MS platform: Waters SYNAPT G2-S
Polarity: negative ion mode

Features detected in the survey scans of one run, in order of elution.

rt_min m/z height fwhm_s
0.09 317.9061 5.3e2 6
0.11 268.8937 3.0e2 14
0.13 392.8854 5.2e2 5
0.13 379.8511 2.8e2 4
0.13 200.9000 1.6e2 7
0.13 438.8949 1.4e2 4
0.14 244.9000 2.4e2 5
0.14 229.8931 2.2e2 6
0.14 349.8784 1.6e2 5
0.15 382.8597 2.5e2 5
0.16 235.9436 5.8e2 8
0.16 391.8720 2.3e2 7
0.16 287.9138 2.1e2 4
0.16 560.8118 1.7e2 4
0.17 316.9134 5.9e2 6
0.17 367.8947 2.1e2 8
0.17 278.8768 1.7e2 8
0.17 443.8612 1.5e2 7
0.17 486.8277 1.4e2 6
0.18 160.9041 2.7e2 6
0.18 310.8966 2.2e2 6
0.18 245.9152 1.6e2 6
0.19 166.9240 6.1e2 24
0.19 328.9317 2.9e2 6
0.19 149.9204 2.7e2 4
0.19 420.8746 1.7e2 5
0.19 766.6883 1.2e2 5
0.20 424.8467 2.4e2 6
0.20 435.8905 2.1e2 4
0.21 291.9106 4.1e2 2
0.22 245.8797 5.7e2 6
0.22 196.9248 3.0e2 7
0.22 237.8910 3.0e2 5
0.22 187.9567 1.8e2 5
0.23 289.9189 4.2e2 7
0.23 180.9372 2.8e2 14
0.24 240.9495 3.2e2 5
0.24 161.9073 2.0e2 5
0.27 352.8869 3.6e2 7
0.27 182.9143 3.1e2 8
0.27 178.9937 2.8e2 5
0.27 472.8661 2.4e2 6
0.27 288.9608 2.3e2 5
0.27 322.9314 1.8e2 4
0.28 394.9256 4.3e2 13
0.28 318.8969 3.5e2 10
0.28 168.9040 3.3e2 5
0.28 271.8948 2.8e2 5
0.28 322.8929 2.1e2 5
0.28 339.9106 2.0e2 5
0.28 475.8734 1.5e2 12
0.29 184.8918 3.6e2 19
0.29 234.8907 2.9e2 13
0.29 492.8501 2.3e2 12
0.29 352.8808 2.1e2 7
0.29 304.8563 1.8e2 5
0.29 392.9097 1.5e2 5
0.30 196.9363 5.2e2 12
0.30 238.9330 3.5e2 7
0.30 328.9330 3.2e2 4
0.30 379.8517 2.9e2 10
0.30 160.9062 2.8e2 12
0.30 440.9305 1.9e2 4
0.30 194.9417 1.9e2 3
0.30 96.9778 1.8e2 8
0.31 211.9251 3.3e2 5
0.31 144.9569 3.1e2 7
0.31 494.8454 2.1e2 9
0.32 474.8351 2.8e2 7
0.32 428.8276 2.0e2 9
0.33 322.9124 3.1e2 10
0.33 248.9298 2.3e2 4
0.33 398.8961 2.2e2 6
0.34 96.9678 5.9e2 16
0.34 248.9195 3.8e2 16
0.34 440.9171 3.1e2 4
0.34 192.9443 2.8e2 2
0.34 307.9148 1.7e2 5
0.34 437.8848 1.5e2 3
0.35 336.8857 3.8e2 23
0.35 206.9886 3.1e2 2
0.35 459.8688 3.0e2 10
0.35 241.9313 1.9e2 7
0.36 245.8781 3.7e2 10
0.36 279.8787 3.2e2 8
0.37 394.9213 5.2e2 6
0.37 407.8806 2.9e2 10
0.37 262.8742 2.5e2 6
0.37 311.8573 2.3e2 12
0.37 161.9395 2.0e2 9
0.37 235.9271 1.8e2 5
0.38 450.8801 3.7e2 2
0.38 424.8603 3.0e2 5
0.38 335.9191 2.6e2 5
0.38 102.9793 2.2e2 19
0.38 460.8730 2.2e2 8
0.39 330.9089 4.9e2 3
0.39 235.9460 4.9e2 18
0.39 200.9814 4.6e2 2
0.39 290.9160 4.0e2 4
0.39 326.9301 3.9e2 17
0.39 324.9131 3.5e2 3
0.39 456.8964 2.7e2 9
0.39 388.9061 2.5e2 7
0.39 397.8929 2.2e2 5
0.39 480.8333 1.9e2 7
0.40 307.8817 6.3e2 5
0.40 385.9061 3.7e2 3
0.40 323.8812 3.4e2 7
0.40 210.9660 3.1e2 10
0.40 316.9733 3.0e2 5
0.40 268.8898 2.4e2 5
0.40 263.8875 2.3e2 14
0.40 308.9384 2.2e2 5
0.41 271.8969 2.4e2 7
0.41 303.8859 2.0e2 8
0.41 435.8897 1.9e2 3
0.42 244.9078 2.4e2 5
0.42 381.8659 2.4e2 7
0.42 492.8446 2.3e2 7
0.42 294.9054 2.0e2 9
0.43 254.9072 6.2e2 5
0.43 240.8872 3.1e2 4
0.43 379.8507 2.6e2 4
0.43 391.8748 2.6e2 3
0.43 328.9289 2.1e2 3
0.43 427.8928 1.8e2 4
0.44 424.8517 4.3e2 4
0.44 294.8561 4.2e2 9
0.44 148.9672 4.1e2 5
0.44 476.8474 4.1e2 2
0.44 332.8962 3.1e2 6
0.44 237.8907 2.3e2 7
0.44 306.9530 2.1e2 3
0.44 410.8585 1.7e2 2
0.44 388.8307 1.4e2 6
0.45 110.9787 3.0e2 4
0.45 420.8761 2.3e2 3
0.46 184.9657 4.1e2 4
0.46 408.8595 3.1e2 5
0.46 244.8967 2.3e2 6
0.46 229.8935 2.0e2 5
0.46 324.8906 4.6e2 5
0.46 322.9017 2.8e2 6
0.47 430.8400 3.7e2 6
0.50 398.7996 4.1e2 6
0.50 392.8471 4.1e2 10
0.51 298.9172 4.4e2 6
0.51 196.9197 4.2e2 9
0.51 132.8678 3.6e2 8
0.51 336.8591 3.5e2 5
0.51 276.8963 3.5e2 8
0.51 162.8926 3.1e2 2
0.51 344.8778 2.0e2 3
0.51 342.8194 1.7e2 3
0.52 134.8657 4.9e2 7
0.52 258.9176 4.5e2 2
0.52 472.8206 2.3e2 2
0.52 559.7547 1.4e2 3
0.53 207.9305 3.0e2 5
0.53 492.8104 3.0e2 2
0.53 149.9077 2.7e2 6
0.53 279.8567 2.6e2 5
0.53 528.8264 2.1e2 7
0.53 316.9464 2.0e2 3
0.53 574.7581 1.6e2 4
0.53 390.8590 1.5e2 6
0.54 166.9109 5.8e2 7
0.54 356.8318 3.7e2 5
0.54 184.9492 3.0e2 6
0.54 424.8187 2.9e2 7
0.54 164.8964 1.7e2 4
0.55 340.8362 5.6e2 7
0.55 324.8857 2.7e2 4
0.55 332.8609 2.3e2 7
0.55 446.9051 2.1e2 6
0.55 252.9034 1.6e2 6
0.55 158.9782 1.5e2 4
0.56 294.8322 5.6e2 5
0.56 317.8822 5.1e2 7
0.56 326.9029 4.3e2 7
0.56 262.8583 4.0e2 7
0.56 324.8625 3.6e2 10
0.56 378.9219 2.8e2 4
0.56 184.9521 2.6e2 6
0.56 237.9083 2.5e2 6
0.56 136.8635 1.9e2 6
0.56 323.8558 1.6e2 5
0.57 196.8857 4.5e2 7
0.57 152.8951 3.8e2 8
0.57 335.8904 3.4e2 5
0.57 385.8733 3.2e2 6
0.57 180.9227 2.8e2 4
0.57 161.8941 1.9e2 4
0.57 388.8435 1.9e2 6
0.57 459.8321 1.8e2 3
0.57 476.7983 1.7e2 4
0.58 96.9598 4.5e2 6
0.58 232.9027 3.8e2 6
0.58 184.8771 3.0e2 7
